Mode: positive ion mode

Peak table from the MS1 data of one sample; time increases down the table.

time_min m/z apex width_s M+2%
6.16 171.994 1.8e1 13 -
6.17 199.996 6.1e0 5 -
6.19 159.968 1.6e1 4 -
6.20 139.993 1.8e1 5 -
6.21 112.520 6.5e0 5 -
6.22 557.178 4.2e1 4 -
6.23 801.214 7.1e0 4 -
6.23 102.010 6.8e0 6 -
6.24 114.973 1.2e1 5 -
6.24 102.035 6.4e0 4 -
6.25 112.958 9.9e0 3 -
6.26 115.966 2.0e1 12 -
6.26 182.983 1.5e1 9 -
6.26 117.963 9.1e0 4 -
6.26 140.994 6.9e0 6 -
6.27 184.985 1.1e1 9 -
6.27 142.962 6.1e0 5 -
6.28 111.521 1.2e1 3 -
6.29 100.509 1.4e1 16 -
6.29 117.935 1.1e1 8 -
6.30 154.989 2.5e1 7 -
6.30 161.135 1.2e1 4 -
6.31 714.283 1.9e1 4 -
6.31 158.007 1.9e1 5 -
6.31 257.233 1.8e1 3 -
6.34 130.007 1.0e1 6 -
6.35 141.003 7.1e0 7 -
6.35 689.207 7.1e0 3 -
6.37 159.963 1.5e1 5 -
6.39 149.952 5.1e0 5 -
6.40 177.060 2.8e1 3 -
6.40 255.216 2.6e1 4 -
6.40 832.163 1.9e1 4 -
6.40 659.106 1.5e1 2 -
6.40 521.291 8.1e0 5 -
6.40 126.959 8.1e0 11 -
6.40 165.980 6.1e0 7 -
6.41 100.511 1.2e1 4 -
6.42 100.014 5.1e0 7 -
6.43 743.189 1.0e1 5 -
6.43 111.523 1.3e1 7 -
6.43 115.969 1.1e1 4 -
6.44 269.147 1.3e1 2 -
6.44 669.221 7.2e0 4 -
6.45 114.968 1.5e1 5 -
6.45 102.013 6.4e0 10 -
6.48 275.893 8.1e0 7 -
6.49 147.933 3.0e0 6 -
6.49 112.963 1.9e1 7 -
6.50 114.972 1.0e1 3 -
6.51 140.997 1.0e1 6 -
6.53 111.519 1.2e1 7 -
6.55 159.966 2.5e1 10 -
6.55 130.008 1.1e1 4 -
6.55 147.965 4.1e0 4 -
6.58 154.988 2.5e1 4 -
6.58 241.890 1.3e1 9 -
6.58 145.934 1.3e1 4 -
6.58 143.036 5.1e0 5 -
6.60 158.001 1.7e1 6 -
6.60 112.517 6.1e0 6 -
6.60 223.983 3.5e0 5 -
6.60 144.980 4.1e0 5 -
6.60 783.332 3.0e0 5 -
6.61 112.522 1.0e1 4 -
6.61 435.131 4.1e0 5 -
6.62 102.031 4.1e0 5 -
6.64 139.992 1.6e1 16 -
6.64 165.975 6.4e0 4 -
6.64 101.506 3.0e0 7 -
6.65 156.968 1.6e1 3 -
6.65 117.935 1.2e1 4 -
6.65 148.979 4.1e0 3 -
6.66 114.972 1.4e1 8 -
6.66 199.985 8.1e0 3 -
6.66 126.974 5.1e0 6 -
6.68 138.965 5.1e0 5 -
6.68 102.125 4.1e0 5 -
6.69 112.517 5.3e0 5 -
6.70 112.017 3.6e1 20 -
6.70 102.039 5.1e0 4 -
6.70 489.234 4.1e0 5 -
6.71 156.973 1.2e1 6 -
6.71 100.012 6.1e0 4 -
6.71 102.014 6.1e0 4 -
6.72 115.967 1.9e1 11 -
6.72 241.881 1.7e1 6 -
6.72 111.524 8.1e0 4 -
6.72 137.994 5.1e0 6 -
6.72 148.969 3.0e0 2 -
6.73 187.958 8.1e0 4 -
6.73 110.518 5.1e0 4 -
6.74 165.988 7.1e0 5 -
6.74 103.019 3.0e0 4 -
6.75 112.517 6.1e0 3 -
6.76 303.884 1.2e1 6 -
6.76 116.976 5.1e0 4 -
6.77 154.987 1.9e1 7 -
6.77 139.990 1.6e1 4 -
6.78 114.070 4.1e0 4 -
6.80 130.011 9.1e0 2 -
6.81 159.969 1.8e1 8 -
6.81 184.987 1.1e1 7 -
6.81 453.796 3.0e0 4 -
6.82 1052.397 3.0e0 4 -
6.82 125.985 3.0e0 3 -
6.82 115.964 2.1e1 5 -
6.82 236.941 9.1e0 3 -
6.82 112.514 5.3e0 6 -
6.83 100.014 6.1e0 7 -
6.83 614.066 3.0e0 4 -
6.84 110.521 6.1e0 3 -
6.86 117.964 5.1e0 5 -
6.87 145.930 1.6e1 5 -
6.87 102.092 4.1e0 3 -
6.87 137.964 6.4e0 5 -
6.88 158.006 2.3e1 5 -
6.88 139.989 1.9e1 5 -
6.88 282.906 5.8e0 5 -
6.88 102.511 3.0e0 3 -
6.90 140.968 1.1e1 3 -
6.92 131.968 5.1e0 3 -
6.93 102.012 9.1e0 4 -
6.94 143.960 1.3e1 10 -
6.94 184.988 1.2e1 4 -
6.94 114.980 1.2e1 3 -
6.94 117.958 1.0e1 4 -
6.94 140.997 6.1e0 4 -
6.95 110.516 5.1e0 4 -
6.97 557.171 1.4e1 2 -
6.98 159.971 1.6e1 10 -
6.98 328.120 6.1e0 2 -
6.98 581.330 5.5e0 5 -
6.99 153.006 3.0e0 4 -
7.00 241.888 1.8e1 4 -
7.01 111.521 1.3e1 11 -
7.01 102.035 6.1e0 5 -
7.01 356.098 3.0e0 7 -
7.03 114.970 1.1e1 6 -
7.03 112.089 3.7e0 3 -
7.03 100.961 3.0e0 5 -
7.04 159.967 1.9e1 6 -
7.04 112.961 1.4e1 8 -
7.06 258.892 1.3e1 4 -
7.06 117.935 7.0e0 3 -
7.07 110.019 2.9e1 59 -
7.07 143.957 1.3e1 5 -
7.07 100.014 5.1e0 9 -
7.08 101.513 3.0e0 4 -
7.09 158.008 2.0e1 6 -
7.09 100.510 1.8e1 17 -
7.09 149.963 5.1e0 3 -
7.09 223.986 4.1e0 5 -
7.09 130.009 6.1e0 5 -
7.10 111.985 2.2e1 10 -
7.11 117.930 7.1e0 5 -
7.12 113.018 6.1e0 5 -
7.13 267.064 2.6e1 4 -
7.13 154.991 2.4e1 7 -
7.13 302.082 1.1e1 4 -
7.13 908.269 5.1e0 3 -
7.13 585.419 4.1e0 5 -
7.14 311.228 2.4e1 6 -
7.14 362.141 1.2e1 5 -
7.15 177.127 2.6e1 5 -
7.15 213.154 2.6e1 4 -
7.15 374.294 2.3e1 4 -
7.15 764.283 2.1e1 4 -
7.15 163.045 1.7e1 5 -
7.15 716.371 1.4e1 4 -
7.15 133.104 1.3e1 4 -
7.15 167.145 1.3e1 3 -
7.15 112.957 1.3e1 3 -
7.15 107.085 1.2e1 4 -
7.15 131.971 8.1e0 8 -
7.18 159.119 1.6e1 4 -
7.18 143.964 1.5e1 2 -
7.18 112.521 6.1e0 4 -
7.19 497.143 2.6e1 4 -
7.19 169.985 1.7e1 4 -
7.20 675.213 8.1e0 4 -
7.20 117.936 8.1e0 4 -
7.21 113.016 7.0e0 11 -
7.22 124.961 4.1e0 6 -
7.23 182.984 2.1e1 4 -
7.23 140.994 9.6e0 7 -
7.24 127.966 4.1e0 3 -
7.26 139.986 1.5e1 3 -
7.26 171.994 1.6e1 7 -
7.28 100.507 1.6e1 5 -
7.28 241.881 1.2e1 3 -
7.28 184.995 1.1e1 2 -
7.30 100.511 1.7e1 4 -
7.30 303.883 1.3e1 3 -
7.31 102.510 3.0e0 4 -
7.31 111.983 2.2e1 6 -
7.31 139.985 1.5e1 3 -
7.31 148.966 3.0e0 7 -
7.32 169.982 2.0e1 6 -
7.32 158.004 1.9e1 10 -
7.32 159.969 1.7e1 7 -
7.32 110.519 6.1e0 6 -
7.32 101.069 3.0e0 4 -
7.33 149.956 9.6e0 4 -
7.34 149.950 7.1e0 3 -
7.35 143.963 1.5e1 11 -
7.37 117.935 1.2e1 4 -
7.37 145.930 1.2e1 4 -
7.37 109.026 7.1e0 4 -
7.37 102.007 6.9e0 5 -
7.37 199.994 8.1e0 6 -
7.37 100.016 6.1e0 4 -
7.38 156.972 1.6e1 4 -
7.39 139.988 2.1e1 5 -
7.39 179.082 3.0e0 4 -
7.41 114.971 1.2e1 4 -
7.41 165.989 9.1e0 5 -
7.41 432.119 7.2e0 4 -
7.41 117.964 6.1e0 4 -
7.41 112.516 6.1e0 5 -
7.41 493.153 3.0e0 5 -
7.43 169.978 2.9e1 4 -
7.43 199.986 8.1e0 6 -
7.43 147.970 6.1e0 4 -
7.44 171.995 2.2e1 7 -
7.44 182.983 2.2e1 11 -
7.45 111.986 2.7e1 3 -
7.45 137.964 8.1e0 5 -
7.47 208.940 3.1e0 4 -
7.48 156.968 2.4e1 5 -
7.48 115.964 1.8e1 9 -
7.48 158.006 1.6e1 14 -
7.48 129.954 5.1e0 7 -
7.48 143.044 9.1e0 7 -
7.49 166.126 1.2e1 4 -
7.49 101.017 3.0e0 5 -
7.50 102.027 1.2e1 6 -
7.50 117.960 1.0e1 4 -
7.51 147.117 3.6e1 4 -
7.51 169.980 2.2e1 4 -
7.51 143.964 1.3e1 2 -
7.51 140.960 5.1e0 3 -
7.52 238.065 2.4e1 5 -
7.52 111.521 1.6e1 5 -
7.52 123.119 7.1e0 3 -
7.53 145.936 1.5e1 5 -
7.53 159.961 1.4e1 4 -
7.53 130.014 1.0e1 5 -
7.53 117.938 5.0e0 3 -
7.53 137.995 4.1e0 4 -
7.53 223.991 3.6e0 5 -
7.54 112.525 5.1e0 2 -
7.56 167.148 1.6e1 3 -
7.56 313.235 1.4e1 4 -
7.56 114.971 1.3e1 9 -
7.56 151.105 1.3e1 4 -
7.56 882.449 7.1e0 4 -
7.56 330.255 4.1e0 5 -
7.57 177.127 3.7e1 4 -
7.57 267.069 3.6e1 4 -
7.57 159.118 3.2e1 5 -
7.57 348.277 3.0e1 4 -
7.57 253.076 1.7e1 3 -
7.57 615.304 1.5e1 5 -
7.58 481.327 2.2e1 3 -
7.58 125.097 1.0e1 3 -
7.58 614.303 7.1e0 4 -
7.59 115.967 1.8e1 11 -
7.59 100.014 9.1e0 3 -
7.60 153.985 6.1e0 4 -
7.60 126.960 6.1e0 8 -
7.60 100.958 3.0e0 4 -
7.61 150.148 5.8e0 3 -
7.64 127.975 4.6e0 5 -
7.64 102.013 6.1e0 2 -
7.64 131.967 5.1e0 4 -
7.65 569.361 1.8e1 3 -
7.65 167.143 1.6e1 4 -
7.66 119.088 2.4e1 5 -
7.66 280.102 2.4e1 5 -
7.66 105.072 1.6e1 3 -
7.67 310.091 2.0e1 3 -
7.67 145.932 1.5e1 6 -
7.67 107.082 7.9e0 5 -
7.67 165.992 5.1e0 3 -
7.67 497.197 5.1e0 4 -
7.68 268.084 2.6e1 7 -
7.68 139.988 1.7e1 5 -
7.68 156.972 1.5e1 3 -
7.69 159.971 1.2e1 3 -
7.69 564.142 4.1e0 4 -
7.69 140.996 9.9e0 4 -
7.70 171.998 1.7e1 6 -
7.72 125.970 4.1e0 4 -
7.73 101.513 4.1e0 5 -
7.74 171.991 1.8e1 10 -
7.74 117.969 7.1e0 4 -
7.75 100.510 1.8e1 10 -
7.75 139.994 1.8e1 4 -
7.75 137.134 1.2e1 2 -
7.75 180.147 2.0e1 3 -
7.75 128.033 4.1e0 3 -
7.76 102.127 5.1e0 4 -
7.77 144.984 8.1e0 5 -
7.78 111.984 2.3e1 12 -
7.78 115.964 2.2e1 3 -
7.78 141.006 7.1e0 5 -
7.81 111.980 2.4e1 4 -
7.81 126.961 1.2e1 4 -
7.81 185.987 3.0e0 5 -
7.82 185.994 4.1e0 5 -
7.83 156.965 1.9e1 3 -
7.83 117.933 8.1e0 4 -
7.83 147.970 6.2e0 7 -
7.85 112.017 4.1e1 65 -
7.86 169.980 2.6e1 6 -
7.86 115.964 2.1e1 7 -
7.86 303.882 9.5e0 4 -
7.86 182.962 8.1e0 3 -
7.87 241.888 1.8e1 5 -
7.87 576.203 1.5e1 4 -
7.87 275.894 6.1e0 6 -
7.87 685.270 5.1e0 2 -
7.87 195.912 3.0e0 3 -
7.88 257.233 3.5e1 3 -
7.88 602.348 2.7e1 4 -
7.88 114.970 2.1e1 3 -
7.88 113.016 7.1e0 2 -
7.88 124.956 5.1e0 6 -
7.88 125.972 4.1e0 4 -
7.89 159.970 1.4e1 5 -
7.90 171.996 2.1e1 3 -
7.90 640.260 1.8e1 4 -
7.90 112.957 1.4e1 8 -
7.90 160.964 5.1e0 7 -
7.91 112.965 1.2e1 4 -
7.91 636.228 1.7e1 3 -
7.91 259.892 5.1e0 3 -
7.92 547.299 2.0e1 4 -
7.92 529.269 9.1e0 7 -
7.94 637.235 1.0e1 5 -
7.94 130.008 1.0e1 3 -
7.94 282.919 6.1e0 3 -
7.94 138.977 3.0e0 7 -
7.95 154.985 2.5e1 5 -
7.95 179.145 3.0e0 2 -
7.96 171.991 1.4e1 3 -
7.96 117.960 7.1e0 5 -
7.97 113.012 1.0e1 5 -
7.97 101.006 4.1e0 4 -
7.97 158.001 1.6e1 5 -
7.97 125.964 7.1e0 6 -
7.98 182.194 3.0e0 5 -
7.99 100.510 2.2e1 18 -
8.00 145.925 1.3e1 5 -
8.00 607.310 1.1e1 7 -
8.00 208.943 8.1e0 3 -
8.01 182.979 1.9e1 8 -
8.01 137.973 9.1e0 4 -
8.02 301.253 3.6e1 5 -
8.02 568.326 2.1e1 5 -
8.02 739.182 6.1e0 4 -
8.04 130.015 1.1e1 3 -
8.04 142.973 6.7e0 6 -
8.05 113.017 1.1e1 15 -
8.05 171.152 4.1e0 4 -
8.06 102.133 5.1e0 3 -
8.06 605.311 4.1e0 4 -
8.08 139.992 1.9e1 4 -
8.09 112.019 3.7e1 4 -
8.09 284.913 3.0e0 4 -
8.10 208.948 9.3e0 4 -
8.10 153.985 6.1e0 4 -
8.13 178.985 4.1e0 7 -
8.13 204.966 3.0e0 5 -
8.13 149.027 8.1e0 7 -
8.13 243.900 5.1e0 4 -
8.13 131.975 5.1e0 4 -
8.14 275.895 5.1e0 3 -
8.14 283.229 4.1e0 3 -
8.16 142.960 6.3e0 8 -
8.16 110.966 3.0e0 3 -
8.17 114.975 1.3e1 9 -
8.17 112.517 1.3e1 6 -
8.17 102.013 7.4e0 4 -
8.17 204.966 3.0e0 5 -
8.18 145.953 1.2e1 3 -
8.18 113.011 9.1e0 3 -
8.19 100.016 7.1e0 8 -
8.19 124.963 6.1e0 3 -
8.20 176.967 7.1e0 5 -
8.20 171.153 4.1e0 7 -
8.22 156.971 1.9e1 3 -
8.22 165.979 6.1e0 3 -
8.22 101.071 4.9e0 3 -
8.23 171.995 1.7e1 3 -
8.23 102.093 3.0e0 7 -
8.24 112.958 1.7e1 3 -
8.24 126.961 6.1e0 4 -
8.24 307.086 3.0e0 3 -
